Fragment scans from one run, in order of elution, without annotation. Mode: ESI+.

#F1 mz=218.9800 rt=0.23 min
84.081 : 3%
84.960 : 5%
134.999 : 4%
153.009 : 1%
162.994 : 4%
172.978 : 2%
182.963 : 1%
190.989 : 21%
191.990 : 3%
200.973 : 15%
201.974 : 3%
218.984 : 100%

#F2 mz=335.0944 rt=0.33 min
61.043 : 2%
84.081 : 12%
143.031 : 4%
214.069 : 5%
266.927 : 3%
281.150 : 3%
282.794 : 3%
314.903 : 3%
323.749 : 3%
335.095 : 100%

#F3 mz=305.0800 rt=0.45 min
84.081 : 4%
84.873 : 2%
85.904 : 2%
110.071 : 3%
122.938 : 2%
159.028 : 100%
160.031 : 3%
173.043 : 4%
174.038 : 27%
188.054 : 4%
274.933 : 2%
305.084 : 26%

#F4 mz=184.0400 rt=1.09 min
55.964 : 3%
60.922 : 3%
64.986 : 3%
70.958 : 13%
71.049 : 3%
72.937 : 32%
84.960 : 4%
85.926 : 3%
90.948 : 15%
95.078 : 3%
113.964 : 25%
131.974 : 15%
160.990 : 25%
179.000 : 100%

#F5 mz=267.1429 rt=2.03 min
83.022 : 45%
85.040 : 27%
207.111 : 95%
208.114 : 6%
267.143 : 100%

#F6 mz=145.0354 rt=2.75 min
62.929 : 2%
78.997 : 2%
84.960 : 6%
97.008 : 9%
104.009 : 3%
121.966 : 12%
122.019 : 100%

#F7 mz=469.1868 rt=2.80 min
120.000 : 5%
120.957 : 7%
353.208 : 29%
371.219 : 100%
372.221 : 8%
469.188 : 22%

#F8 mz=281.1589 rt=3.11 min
111.960 : 7%
115.061 : 7%
123.045 : 11%
221.127 : 100%
281.159 : 50%

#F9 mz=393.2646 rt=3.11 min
80.948 : 6%
86.097 : 14%
272.709 : 8%
304.679 : 7%
352.674 : 7%
393.265 : 100%

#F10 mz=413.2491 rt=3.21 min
76.872 : 7%
91.909 : 8%
100.901 : 7%
146.895 : 8%
182.117 : 44%
307.200 : 15%
350.772 : 8%
413.249 : 100%

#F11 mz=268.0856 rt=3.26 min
91.115 : 3%
171.033 : 4%
206.809 : 3%
209.050 : 5%
227.059 : 49%
233.839 : 4%
245.070 : 100%
245.095 : 5%
263.080 : 43%

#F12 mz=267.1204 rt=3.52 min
84.081 : 12%
84.977 : 6%
138.128 : 16%
163.068 : 8%
204.175 : 12%
267.120 : 100%

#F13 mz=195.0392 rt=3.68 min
58.066 : 27%
71.952 : 32%
72.937 : 14%
77.891 : 3%
79.054 : 3%
112.978 : 10%
113.964 : 89%
130.989 : 8%
131.974 : 30%
135.044 : 100%
136.047 : 15%
195.039 : 19%

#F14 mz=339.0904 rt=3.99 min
87.977 : 10%
90.977 : 100%
271.102 : 54%
272.106 : 5%
293.085 : 7%
311.095 : 11%

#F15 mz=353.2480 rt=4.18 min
81.070 : 9%
105.070 : 8%
107.086 : 9%
109.130 : 5%
119.086 : 5%
131.086 : 8%
135.987 : 5%
145.102 : 7%
154.888 : 5%
157.102 : 21%
159.117 : 7%
185.133 : 6%
199.148 : 9%
211.149 : 12%
225.164 : 6%
227.144 : 6%
243.138 : 6%
272.139 : 5%
307.241 : 7%
335.237 : 10%
346.978 : 5%
353.251 : 100%

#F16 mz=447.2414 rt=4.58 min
224.051 : 8%
252.255 : 7%
399.705 : 8%
429.231 : 51%
447.244 : 100%

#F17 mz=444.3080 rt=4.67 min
85.052 : 5%
86.096 : 10%
89.106 : 6%
131.885 : 8%
161.831 : 5%
212.102 : 7%
376.224 : 6%
444.309 : 100%

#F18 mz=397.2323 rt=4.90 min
62.982 : 35%
157.177 : 7%
292.797 : 7%
397.232 : 100%

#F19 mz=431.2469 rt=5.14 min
58.961 : 4%
82.958 : 4%
196.047 : 5%
256.753 : 5%
413.238 : 26%
431.242 : 100%

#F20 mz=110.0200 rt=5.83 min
67.055 : 6%
72.937 : 5%
77.999 : 10%
86.007 : 3%
87.004 : 100%
88.004 : 3%
90.948 : 3%
96.009 : 16%

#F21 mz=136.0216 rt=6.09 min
50.905 : 3%
70.942 : 4%
75.059 : 3%
79.054 : 3%
81.070 : 3%
85.894 : 3%
91.054 : 5%
107.085 : 5%
109.065 : 7%
119.086 : 3%
127.060 : 3%
136.022 : 100%

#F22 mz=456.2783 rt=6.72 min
57.985 : 5%
80.948 : 100%
110.988 : 5%
122.034 : 6%
127.041 : 6%
134.066 : 6%
176.006 : 7%
231.030 : 7%
286.037 : 6%
415.252 : 29%
433.262 : 91%
434.270 : 11%
451.273 : 71%

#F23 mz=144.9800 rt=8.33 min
62.929 : 19%
103.955 : 12%
121.966 : 100%
144.982 : 4%

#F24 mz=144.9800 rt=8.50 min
62.929 : 20%
103.956 : 13%
121.966 : 100%
144.982 : 4%

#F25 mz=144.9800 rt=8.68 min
62.929 : 20%
103.956 : 13%
121.966 : 100%
144.982 : 4%

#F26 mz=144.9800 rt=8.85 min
62.929 : 20%
103.956 : 14%
121.966 : 100%
144.982 : 3%

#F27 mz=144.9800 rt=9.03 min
62.929 : 21%
103.956 : 14%
121.966 : 100%
144.982 : 3%

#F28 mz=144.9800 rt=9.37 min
62.929 : 19%
103.955 : 12%
121.966 : 100%
144.982 : 4%

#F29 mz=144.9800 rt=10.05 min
62.929 : 19%
103.956 : 13%
120.965 : 3%
121.966 : 100%
144.982 : 4%

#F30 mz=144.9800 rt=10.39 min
62.929 : 20%
103.956 : 12%
121.966 : 100%
144.982 : 4%

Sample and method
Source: Rattus
Acquired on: Q Exactive
Preparation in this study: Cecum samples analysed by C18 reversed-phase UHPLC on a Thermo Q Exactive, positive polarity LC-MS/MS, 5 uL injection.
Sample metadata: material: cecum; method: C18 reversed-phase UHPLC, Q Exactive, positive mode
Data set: SEED - Rat Cecum
Tags: SEED, CMI, rat, cecum
